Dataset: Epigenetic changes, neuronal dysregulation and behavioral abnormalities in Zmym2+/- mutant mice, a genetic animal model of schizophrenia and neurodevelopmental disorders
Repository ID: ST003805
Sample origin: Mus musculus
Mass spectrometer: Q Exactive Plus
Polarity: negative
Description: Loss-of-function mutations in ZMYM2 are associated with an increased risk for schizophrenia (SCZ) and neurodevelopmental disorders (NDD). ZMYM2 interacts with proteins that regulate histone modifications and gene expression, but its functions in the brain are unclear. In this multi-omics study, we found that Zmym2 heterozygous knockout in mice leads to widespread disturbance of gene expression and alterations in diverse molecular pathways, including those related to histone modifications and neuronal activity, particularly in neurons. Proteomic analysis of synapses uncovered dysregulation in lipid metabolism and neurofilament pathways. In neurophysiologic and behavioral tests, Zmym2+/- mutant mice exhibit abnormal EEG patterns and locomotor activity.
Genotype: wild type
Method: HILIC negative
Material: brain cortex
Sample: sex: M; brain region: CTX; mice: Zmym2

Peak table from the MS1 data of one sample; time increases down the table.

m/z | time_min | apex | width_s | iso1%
150.042 | 3.16 | 3.2e5 | 1 | -
477.199 | 3.16 | 2.6e5 | 6 | -
175.040 | 3.16 | 2.5e5 | 3 | -
299.260 | 3.16 | 2.1e5 | 3 | -
461.254 | 3.16 | 4.4e5 | 3 | -
282.801 | 3.16 | 4.1e5 | 4 | -
283.725 | 3.16 | 3.5e5 | 4 | -
208.069 | 3.16 | 1.9e5 | 4 | -
363.252 | 3.17 | 9.9e5 | 4 | -
70.314 | 3.17 | 3.7e5 | 4 | -
239.077 | 3.17 | 2.0e5 | 4 | -
281.552 | 3.17 | 1.9e5 | 2 | -
135.026 | 3.17 | 8.4e5 | 3 | -
280.790 | 3.17 | 8.2e5 | 4 | 21
297.244 | 3.17 | 7.6e5 | 6 | -
281.704 | 3.17 | 6.9e5 | 4 | -
280.945 | 3.17 | 1.8e5 | 2 | -
115.059 | 3.18 | 5.2e5 | 6 | -
281.713 | 3.18 | 2.3e5 | 3 | -
192.990 | 3.18 | 2.0e5 | 6 | -
288.083 | 3.18 | 1.1e6 | 9 | -
100.040 | 3.18 | 3.0e5 | 6 | -
73.120 | 3.18 | 2.8e5 | 8 | -
174.089 | 3.18 | 2.1e5 | 5 | -
364.256 | 3.18 | 1.9e5 | 4 | -
165.034 | 3.18 | 1.6e5 | 3 | -
135.025 | 3.19 | 1.0e6 | 3 | -
337.237 | 3.19 | 8.9e5 | 5 | -
220.009 | 3.19 | 8.5e5 | 7 | -
316.117 | 3.19 | 7.7e5 | 7 | -
135.082 | 3.19 | 2.1e5 | 3 | -
277.218 | 3.19 | 1.1e6 | 4 | -
306.065 | 3.19 | 1.7e5 | 3 | -
267.233 | 3.19 | 9.5e5 | 4 | 27
259.119 | 3.19 | 2.3e5 | 3 | -
154.062 | 3.20 | 7.2e5 | 8 | -
217.035 | 3.20 | 3.5e5 | 8 | -
392.135 | 3.20 | 3.3e5 | 6 | -
433.297 | 3.20 | 2.9e5 | 2 | -
245.151 | 3.20 | 1.5e5 | 3 | -
254.836 | 3.20 | 8.0e5 | 4 | -
251.202 | 3.20 | 2.4e5 | 5 | -
351.221 | 3.20 | 2.1e5 | 3 | -
255.496 | 3.20 | 1.4e5 | 3 | -
209.155 | 3.20 | 1.3e5 | 4 | -
374.170 | 3.20 | 1.3e5 | 4 | -
269.213 | 3.21 | 4.8e5 | 5 | -
309.171 | 3.21 | 3.7e5 | 5 | -
249.186 | 3.21 | 2.4e5 | 3 | -
338.240 | 3.21 | 2.4e5 | 4 | -
309.026 | 3.21 | 2.4e5 | 5 | -
208.069 | 3.21 | 1.5e5 | 12 | -
255.627 | 3.22 | 5.7e5 | 4 | -
342.266 | 3.22 | 2.0e5 | 3 | -
94.981 | 3.22 | 6.7e5 | 4 | -
343.229 | 3.22 | 5.0e5 | 4 | -
93.029 | 3.22 | 4.0e5 | 6 | -
126.003 | 3.22 | 1.8e5 | 10 | -
391.070 | 3.22 | 1.7e5 | 6 | -
99.009 | 3.22 | 2.0e5 | 6 | -
237.187 | 3.22 | 1.6e5 | 3 | -
123.057 | 3.22 | 1.4e5 | 3 | -
180.060 | 3.23 | 1.6e5 | 7 | -
127.051 | 3.23 | 8.2e5 | 3 | -
241.218 | 3.23 | 7.4e5 | 4 | -
72.009 | 3.23 | 2.3e5 | 5 | -
90.986 | 3.23 | 2.2e5 | 16 | -
289.086 | 3.23 | 1.5e5 | 2 | -
90.010 | 3.23 | 1.3e5 | 7 | -
97.988 | 3.24 | 9.8e5 | 1 | -
137.038 | 3.24 | 2.5e5 | 6 | -
105.019 | 3.24 | 1.5e5 | 17 | -
322.093 | 3.24 | 1.7e5 | 5 | -
363.075 | 3.25 | 2.6e5 | 4 | -
231.045 | 3.25 | 1.8e5 | 4 | -
319.229 | 3.25 | 1.1e6 | 5 | -
285.047 | 3.25 | 3.6e5 | 22 | -
439.091 | 3.25 | 1.3e5 | 4 | -
122.976 | 3.26 | 3.2e5 | 6 | -
146.966 | 3.26 | 5.5e5 | 6 | -
134.000 | 3.26 | 3.3e5 | 6 | -
215.093 | 3.26 | 2.6e5 | 6 | -
225.186 | 3.26 | 2.6e5 | 6 | -
157.013 | 3.26 | 2.1e5 | 7 | -
213.150 | 3.26 | 1.6e5 | 9 | -
285.072 | 3.26 | 1.4e5 | 5 | -
426.098 | 3.26 | 1.3e5 | 2 | -
320.232 | 3.26 | 2.2e5 | 5 | -
110.976 | 3.27 | 5.6e5 | 4 | -
169.963 | 3.27 | 2.4e5 | 12 | -
71.014 | 3.27 | 1.7e5 | 13 | -
76.970 | 3.27 | 1.0e6 | 7 | -
94.981 | 3.27 | 5.7e5 | 4 | -
95.997 | 3.27 | 4.4e5 | 12 | -
292.892 | 3.27 | 3.5e5 | 19 | -
253.021 | 3.27 | 3.4e5 | 15 | -
174.097 | 3.27 | 1.4e5 | 7 | -
213.186 | 3.27 | 1.3e5 | 5 | -
127.051 | 3.28 | 1.2e6 | 4 | -
97.988 | 3.28 | 1.1e6 | 1 | -
